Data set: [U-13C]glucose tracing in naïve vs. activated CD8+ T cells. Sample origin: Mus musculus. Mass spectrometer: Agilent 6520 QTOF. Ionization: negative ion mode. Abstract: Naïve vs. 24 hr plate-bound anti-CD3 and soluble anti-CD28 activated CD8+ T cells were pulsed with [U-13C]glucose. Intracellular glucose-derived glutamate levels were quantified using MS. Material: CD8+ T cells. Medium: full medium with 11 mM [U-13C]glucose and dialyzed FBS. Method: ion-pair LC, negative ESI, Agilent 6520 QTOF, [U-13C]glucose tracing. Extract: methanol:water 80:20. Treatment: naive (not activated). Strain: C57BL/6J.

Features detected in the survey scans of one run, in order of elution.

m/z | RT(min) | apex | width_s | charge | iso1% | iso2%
435.014 | 2.41 | 1.2e3 | 15 | - | - | -
367.011 | 2.41 | 1.1e3 | 7 | - | - | -
473.009 | 2.41 | 1.1e3 | 1 | - | - | -
355.016 | 2.42 | 1.9e3 | 4 | - | - | -
449.015 | 2.42 | 1.2e3 | 11 | - | - | -
441.015 | 2.42 | 1.2e3 | 3 | - | - | -
437.014 | 2.42 | 1.7e3 | 3 | - | - | -
469.017 | 2.42 | 1.2e3 | 7 | - | - | -
315.005 | 2.42 | 1.2e3 | 3 | - | - | -
409.004 | 2.42 | 1.2e3 | 2 | - | - | -
475.014 | 2.42 | 1.1e3 | 20 | - | - | -
419.015 | 2.43 | 1.6e3 | 9 | - | - | -
413.010 | 2.43 | 1.2e3 | 1 | - | - | -
216.989 | 2.43 | 1.3e3 | 3 | - | - | -
457.010 | 2.43 | 1.2e3 | 4 | - | - | -
453.014 | 2.43 | 1.2e3 | 5 | - | - | -
445.014 | 2.43 | 1.2e3 | 22 | - | - | -
427.008 | 2.43 | 1.1e3 | 1 | - | - | -
409.010 | 2.43 | 1.1e3 | 21 | - | - | -
207.003 | 2.43 | 1.1e3 | 17 | - | - | -
381.006 | 2.44 | 1.5e3 | 6 | - | - | -
379.007 | 2.44 | 1.3e3 | 2 | - | - | -
417.016 | 2.44 | 1.2e3 | 12 | - | - | -
275.002 | 2.44 | 1.2e3 | 3 | - | - | -
280.999 | 2.44 | 1.4e3 | 9 | - | - | -
223.013 | 2.44 | 1.2e3 | 9 | - | - | -
359.004 | 2.44 | 1.5e3 | 8 | - | - | -
369.008 | 2.44 | 1.4e3 | 9 | - | - | -
326.999 | 2.45 | 1.5e3 | 3 | - | - | -
195.812 | 2.45 | 1.1e3 | 17 | - | - | -
273.017 | 2.45 | 1.6e3 | 8 | - | - | -
307.007 | 2.45 | 1.5e3 | 4 | - | - | -
469.018 | 2.45 | 1.3e3 | 18 | - | - | -
278.990 | 2.45 | 1.3e3 | 3 | - | - | -
307.158 | 2.45 | 1.1e3 | 3 | - | - | -
467.016 | 2.45 | 1.1e3 | 17 | - | - | -
289.012 | 2.45 | 1.1e3 | 1 | - | - | -
197.809 | 2.46 | 1.4e3 | 19 | - | - | -
274.995 | 2.46 | 1.1e3 | 2 | - | - | -
269.001 | 2.46 | 1.7e3 | 4 | - | - | -
415.018 | 2.46 | 1.3e3 | 18 | - | - | -
363.012 | 2.46 | 1.1e3 | 3 | - | - | -
429.012 | 2.46 | 1.1e3 | 9 | - | - | -
361.006 | 2.47 | 2.0e3 | 4 | - | - | -
305.013 | 2.47 | 1.5e3 | 12 | - | - | -
335.007 | 2.47 | 1.4e3 | 8 | - | - | -
401.017 | 2.47 | 1.4e3 | 3 | - | - | -
399.015 | 2.47 | 1.3e3 | 11 | - | - | -
317.005 | 2.47 | 1.1e3 | 7 | - | - | -
357.007 | 2.47 | 1.8e3 | 31 | - | - | -
307.003 | 2.47 | 1.4e3 | 6 | - | - | -
385.007 | 2.48 | 1.5e3 | 5 | - | - | -
435.014 | 2.48 | 1.3e3 | 12 | - | - | -
144.996 | 2.48 | 2.1e3 | 4 | - | - | -
393.007 | 2.48 | 1.5e3 | 9 | - | - | -
329.000 | 2.48 | 1.5e3 | 16 | - | - | -
134.894 | 2.48 | 1.5e3 | 19 | - | - | -
315.005 | 2.48 | 1.1e3 | 3 | - | - | -
473.016 | 2.48 | 1.3e3 | 9 | - | - | -
411.006 | 2.48 | 1.3e3 | 8 | - | - | -
319.008 | 2.49 | 1.5e3 | 7 | - | - | -
389.012 | 2.49 | 1.2e3 | 7 | - | - | -
285.004 | 2.49 | 1.1e3 | 2 | - | - | -
423.011 | 2.49 | 1.6e3 | 15 | - | - | -
180.986 | 2.49 | 1.3e3 | 3 | - | - | -
421.014 | 2.49 | 1.2e3 | 10 | - | - | -
321.010 | 2.50 | 1.6e3 | 20 | - | - | -
264.999 | 2.50 | 1.6e3 | 1 | - | - | -
387.013 | 2.50 | 1.3e3 | 4 | - | - | -
264.995 | 2.50 | 1.5e3 | 2 | - | - | -
275.002 | 2.50 | 1.2e3 | 6 | - | - | -
413.011 | 2.50 | 1.2e3 | 4 | - | - | -
367.009 | 2.51 | 1.3e3 | 12 | - | - | -
489.013 | 2.51 | 1.1e3 | 3 | - | - | -
114.994 | 2.51 | 2.4e3 | 3 | - | - | -
447.017 | 2.51 | 1.2e3 | 13 | - | - | -
287.000 | 2.52 | 1.4e3 | 5 | - | - | -
263.002 | 2.52 | 1.4e3 | 10 | - | - | -
407.009 | 2.52 | 1.3e3 | 15 | - | - | -
251.003 | 2.52 | 1.3e3 | 12 | - | - | -
369.011 | 2.52 | 1.1e3 | 2 | - | - | -
194.995 | 2.52 | 2.0e3 | 12 | - | - | -
144.994 | 2.53 | 2.2e3 | 2 | - | - | -
433.014 | 2.53 | 1.4e3 | 6 | - | - | -
236.994 | 2.53 | 1.3e3 | 2 | - | - | -
333.007 | 2.53 | 1.3e3 | 5 | - | - | -
389.006 | 2.53 | 1.3e3 | 4 | - | - | -
415.011 | 2.53 | 1.2e3 | 4 | - | - | -
223.010 | 2.53 | 1.1e3 | 2 | - | - | -
244.997 | 2.53 | 2.1e3 | 11 | - | - | -
379.005 | 2.53 | 1.3e3 | 3 | - | - | -
411.007 | 2.53 | 1.2e3 | 19 | - | - | -
439.015 | 2.53 | 1.2e3 | 7 | - | - | -
265.001 | 2.54 | 1.6e3 | 2 | - | - | -
345.001 | 2.54 | 1.4e3 | 13 | - | - | -
303.007 | 2.55 | 1.1e3 | 4 | - | - | -
489.020 | 2.55 | 1.1e3 | 2 | - | - | -
212.999 | 2.55 | 1.1e3 | 8 | - | - | -
357.008 | 2.56 | 1.8e3 | 7 | - | - | -
295.000 | 2.56 | 1.4e3 | 22 | - | - | -
